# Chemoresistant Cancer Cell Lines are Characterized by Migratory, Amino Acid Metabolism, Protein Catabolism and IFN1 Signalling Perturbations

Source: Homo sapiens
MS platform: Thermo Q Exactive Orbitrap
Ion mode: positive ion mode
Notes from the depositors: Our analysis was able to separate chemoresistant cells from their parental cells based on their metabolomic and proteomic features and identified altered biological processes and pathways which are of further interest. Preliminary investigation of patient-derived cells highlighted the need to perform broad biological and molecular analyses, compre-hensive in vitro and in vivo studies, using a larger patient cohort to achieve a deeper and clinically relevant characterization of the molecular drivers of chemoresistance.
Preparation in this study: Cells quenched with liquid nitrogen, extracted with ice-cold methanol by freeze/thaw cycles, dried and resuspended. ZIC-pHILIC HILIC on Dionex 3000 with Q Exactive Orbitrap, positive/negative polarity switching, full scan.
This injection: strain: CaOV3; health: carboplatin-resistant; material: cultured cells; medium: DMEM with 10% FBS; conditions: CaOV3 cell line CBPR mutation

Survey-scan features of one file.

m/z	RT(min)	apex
257.949	15.38	2.6e6
400.758	15.38	2.5e6
282.844	15.38	2.4e6
396.765	15.38	2.3e6
222.889	15.38	2.3e6
516.674	15.38	2.2e6
470.689	15.38	2.0e6
574.634	15.38	1.9e6
572.638	15.38	1.8e6
632.593	15.38	1.6e6
342.800	15.38	1.6e6
235.967	15.38	1.5e6
315.908	15.38	1.4e6
416.725	15.38	1.4e6
634.590	15.38	1.2e6
460.711	15.38	1.2e6
716.574	15.38	1.1e6
808.465	15.38	9.6e5
259.946	15.38	9.6e5
284.842	15.38	9.1e5
692.547	15.38	8.9e5
588.604	15.38	8.8e5
606.570	15.39	3.8e6
120.102	15.39	2.8e6
958.313	15.39	1.4e6
898.360	15.39	1.4e6
950.401	15.39	9.0e5
788.432	15.39	8.8e5
780.444	15.41	3.5e6
784.439	15.41	3.2e6
604.573	15.41	2.9e6
765.578	15.42	3.9e6
494.647	15.42	2.9e6
177.025	15.42	2.2e6
768.535	15.42	2.0e6
842.395	15.42	1.1e6
762.620	15.44	3.9e6
779.483	15.44	3.9e6
436.688	15.44	3.1e6
754.706	15.44	2.0e6
758.625	15.44	2.0e6
840.400	15.44	1.4e6
753.669	15.44	1.3e6
745.757	15.44	1.2e6
193.907	15.44	1.1e6
748.713	15.44	1.1e6
951.359	15.44	9.7e5
554.602	15.44	9.2e5
777.486	15.45	4.4e6
760.623	15.45	3.7e6
260.815	15.45	3.1e6
752.710	15.45	2.7e6
750.712	15.45	2.4e6
763.580	15.45	2.2e6
133.076	15.45	2.2e6
766.619	15.45	2.1e6
544.617	15.45	1.8e6
761.658	15.45	1.6e6
773.564	15.45	9.2e5
895.398	15.45	8.9e5
179.933	15.47	2.5e6
786.435	15.47	1.9e6
747.754	15.47	1.7e6
123.972	15.47	1.6e6
202.856	15.47	1.5e6
181.930	15.47	1.3e6
756.702	15.47	1.1e6
742.798	15.47	9.4e5
772.532	15.48	4.7e6
767.576	15.48	4.7e6
546.615	15.48	4.6e6
770.535	15.48	4.4e6
774.529	15.48	4.2e6
757.665	15.48	3.3e6
755.668	15.48	2.9e6
759.662	15.48	2.9e6
552.605	15.48	2.4e6
771.569	15.48	2.4e6
781.480	15.48	2.3e6
137.049	15.48	2.2e6
773.491	15.48	2.0e6
378.729	15.48	1.8e6
137.116	15.48	1.5e6
666.525	15.48	1.4e6
668.522	15.48	1.3e6
749.750	15.48	1.3e6
191.910	15.48	1.1e6
121.975	15.50	4.3e6
775.489	15.50	4.0e6
486.659	15.50	4.0e6
764.619	15.50	3.7e6
769.573	15.50	3.6e6
608.567	15.50	3.0e6
776.526	15.50	3.0e6
610.564	15.50	1.9e6
664.528	15.50	1.5e6
110.060	15.50	1.3e6
900.354	15.50	1.1e6
902.351	15.50	1.0e6
142.901	15.51	4.2e6
